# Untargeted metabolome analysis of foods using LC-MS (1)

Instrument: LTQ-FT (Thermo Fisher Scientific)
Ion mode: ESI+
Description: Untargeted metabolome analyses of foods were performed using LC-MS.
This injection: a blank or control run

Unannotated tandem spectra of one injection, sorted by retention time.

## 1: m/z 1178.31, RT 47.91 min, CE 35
m/z|rel. int. [%]
710.14|100
1159.47|98

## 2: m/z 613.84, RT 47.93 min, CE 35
m/z|rel. int. [%]
578.86|100
580.64|97
359.21|68

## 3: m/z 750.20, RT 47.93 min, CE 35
m/z|rel. int. [%]
722.73|100
749.86|64
205.57|61
708.53|48
366.69|31
731.89|23

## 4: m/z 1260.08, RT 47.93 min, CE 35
m/z|rel. int. [%]
1260.11|100
614.42|58
341.38|57
1105.27|42
782.21|24

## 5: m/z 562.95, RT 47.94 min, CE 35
m/z|rel. int. [%]
544.66|100
397.07|83
526.41|45

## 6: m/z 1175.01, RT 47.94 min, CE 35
m/z|rel. int. [%]
896.49|100
1022.46|51

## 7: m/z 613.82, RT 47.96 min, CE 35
m/z|rel. int. [%]
567.21|100
533.01|53
525.58|31

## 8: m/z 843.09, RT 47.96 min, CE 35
m/z|rel. int. [%]
755.97|100
774.27|73
789.87|22
598.11|10

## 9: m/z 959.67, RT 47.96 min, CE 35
m/z|rel. int. [%]
583.07|100

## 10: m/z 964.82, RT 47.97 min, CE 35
m/z|rel. int. [%]
923.49|100

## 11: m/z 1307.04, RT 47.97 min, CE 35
m/z|rel. int. [%]
969.35|100

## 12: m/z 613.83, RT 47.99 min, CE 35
m/z|rel. int. [%]
214.74|100
455.25|91

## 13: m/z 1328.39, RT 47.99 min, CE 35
m/z|rel. int. [%]
1298.20|100
853.12|13
703.15|10
455.05|8
473.54|6

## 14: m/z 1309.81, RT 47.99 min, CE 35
m/z|rel. int. [%]
1064.99|100
1191.69|55

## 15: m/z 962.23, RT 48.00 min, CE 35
m/z|rel. int. [%]
646.83|100
324.30|74

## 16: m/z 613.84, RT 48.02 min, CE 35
m/z|rel. int. [%]
572.53|100
312.29|23

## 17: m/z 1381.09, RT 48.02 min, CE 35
m/z|rel. int. [%]
941.78|100
1290.39|79
1029.82|52

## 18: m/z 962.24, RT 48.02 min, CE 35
m/z|rel. int. [%]
913.78|100
726.81|65
581.19|30
805.86|30
826.58|28
950.11|27

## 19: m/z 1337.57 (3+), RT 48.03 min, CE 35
m/z|rel. int. [%]
1938.83|100
1976.55|69
1981.58|64
1955.17|53
1980.94|47
1953.95|43
1995.43|42
1862.80|42
1992.50|40
1975.81|29

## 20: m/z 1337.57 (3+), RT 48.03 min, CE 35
m/z|rel. int. [%]
1926.74|100
1998.54|93
1962.25|83
1987.21|71
1970.76|52
1955.42|40
1995.98|31
1952.61|29
1993.26|29
1939.71|28

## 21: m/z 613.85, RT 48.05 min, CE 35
m/z|rel. int. [%]
558.63|100
596.57|36
234.98|11
594.99|11
525.84|10
371.19|9

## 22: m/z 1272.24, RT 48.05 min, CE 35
m/z|rel. int. [%]
1119.65|100
1186.68|29

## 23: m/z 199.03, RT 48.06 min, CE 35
m/z|rel. int. [%]
157.79|100
92.97|81
180.08|59
181.13|53
163.13|45
73.77|36
94.83|26
135.13|21
91.14|16
142.18|13

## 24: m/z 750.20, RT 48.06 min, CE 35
m/z|rel. int. [%]
616.45|100
660.54|60
603.48|42
604.13|38
726.69|27
579.37|17

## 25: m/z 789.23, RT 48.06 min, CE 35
m/z|rel. int. [%]
692.13|100
381.47|66
603.17|63
730.16|55
415.08|40

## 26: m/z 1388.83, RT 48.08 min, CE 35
m/z|rel. int. [%]
952.44|100

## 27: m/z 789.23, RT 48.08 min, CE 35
m/z|rel. int. [%]
663.73|100
770.99|88
772.06|70
557.35|56
223.21|45
657.75|40

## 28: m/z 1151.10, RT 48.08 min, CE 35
m/z|rel. int. [%]
1022.80|100

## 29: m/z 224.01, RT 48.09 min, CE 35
m/z|rel. int. [%]
182.92|100
207.04|33
200.70|13
203.68|3
176.81|3
206.15|2
177.85|2

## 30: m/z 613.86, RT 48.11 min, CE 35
m/z|rel. int. [%]
567.34|100
184.51|69
359.00|44
595.89|44

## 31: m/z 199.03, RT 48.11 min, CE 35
m/z|rel. int. [%]
158.03|100
181.11|52
114.39|51
82.93|29
94.11|22
135.01|20
97.08|19
113.09|17
95.39|13

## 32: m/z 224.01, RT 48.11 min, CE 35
m/z|rel. int. [%]
182.82|100
207.08|99
200.70|52
195.59|28
208.12|14

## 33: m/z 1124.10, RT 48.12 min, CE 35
m/z|rel. int. [%]
560.83|100

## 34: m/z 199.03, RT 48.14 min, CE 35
m/z|rel. int. [%]
157.83|100
96.74|43
181.07|31
83.00|17
111.04|11
93.09|9
109.45|9
135.16|8
114.09|7
80.73|7

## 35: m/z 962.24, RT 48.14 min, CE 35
m/z|rel. int. [%]
651.31|100
288.77|23

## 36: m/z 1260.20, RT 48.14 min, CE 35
m/z|rel. int. [%]
1172.38|100
1180.26|91
1063.42|58
599.73|33
937.25|29
903.87|22
1134.56|19

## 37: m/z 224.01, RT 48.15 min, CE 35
m/z|rel. int. [%]
182.90|100
206.00|9
200.93|8
223.99|6
207.05|5
193.17|4

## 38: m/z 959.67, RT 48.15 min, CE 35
m/z|rel. int. [%]
844.73|100
863.14|82
941.69|71
389.63|48

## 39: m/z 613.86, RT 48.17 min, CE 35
m/z|rel. int. [%]
413.22|100
433.52|93
588.86|57
405.05|46
304.84|20

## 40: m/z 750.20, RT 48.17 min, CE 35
m/z|rel. int. [%]
691.56|100
699.27|70
408.51|61

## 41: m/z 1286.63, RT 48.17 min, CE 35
m/z|rel. int. [%]
1269.39|100
1243.84|86

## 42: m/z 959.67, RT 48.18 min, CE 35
m/z|rel. int. [%]
942.03|100

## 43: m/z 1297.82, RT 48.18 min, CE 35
m/z|rel. int. [%]
754.06|100

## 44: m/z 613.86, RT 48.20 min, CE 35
m/z|rel. int. [%]
553.80|100
594.50|53
595.88|23
595.16|19

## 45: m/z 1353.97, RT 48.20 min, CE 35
m/z|rel. int. [%]
1335.75|100
920.42|45
1036.06|16
550.14|13

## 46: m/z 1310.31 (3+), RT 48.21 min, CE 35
m/z|rel. int. [%]
1969.66|100
1995.55|58
1990.62|39
1931.08|34
1965.44|31
1984.73|30
1985.51|30
1968.40|30
1916.49|23
1907.55|21

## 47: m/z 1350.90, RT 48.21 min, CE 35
m/z|rel. int. [%]
1192.75|100

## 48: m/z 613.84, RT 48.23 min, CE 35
m/z|rel. int. [%]
589.20|100
396.23|28
520.44|26
381.48|18
514.71|9
546.57|5

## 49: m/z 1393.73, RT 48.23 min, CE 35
m/z|rel. int. [%]
714.24|100
1325.65|92
744.82|51

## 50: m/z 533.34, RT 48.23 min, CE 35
m/z|rel. int. [%]
516.29|100
517.43|13
433.09|8
473.69|8

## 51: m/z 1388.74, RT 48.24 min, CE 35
m/z|rel. int. [%]
1361.82|100
467.65|22

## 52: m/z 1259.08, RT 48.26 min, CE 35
m/z|rel. int. [%]
1240.14|100
557.35|63
857.46|39
347.55|38

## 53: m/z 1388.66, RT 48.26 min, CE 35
m/z|rel. int. [%]
667.55|100

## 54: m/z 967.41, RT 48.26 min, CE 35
m/z|rel. int. [%]
411.98|100

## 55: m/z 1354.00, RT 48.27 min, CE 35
m/z|rel. int. [%]
1087.69|100
1055.66|25
1221.65|23
658.66|15
1335.39|12
957.59|8

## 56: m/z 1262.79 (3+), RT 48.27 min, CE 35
m/z|rel. int. [%]
1955.93|100
1996.59|94
1985.04|79
1978.85|78
1999.33|62
1990.06|62
1982.21|55
1993.42|53
1919.92|52
1935.25|51

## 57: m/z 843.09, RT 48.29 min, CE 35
m/z|rel. int. [%]
555.94|100
799.64|63
774.96|46
438.41|42

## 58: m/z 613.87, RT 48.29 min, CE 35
m/z|rel. int. [%]
596.16|100
555.07|41
572.77|26
613.75|25
260.87|23
418.30|23
571.04|13

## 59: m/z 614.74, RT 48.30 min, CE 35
m/z|rel. int. [%]
597.93|100
549.97|40
496.45|14
293.25|9

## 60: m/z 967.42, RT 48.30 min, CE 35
m/z|rel. int. [%]
895.24|100
926.66|54
609.86|12
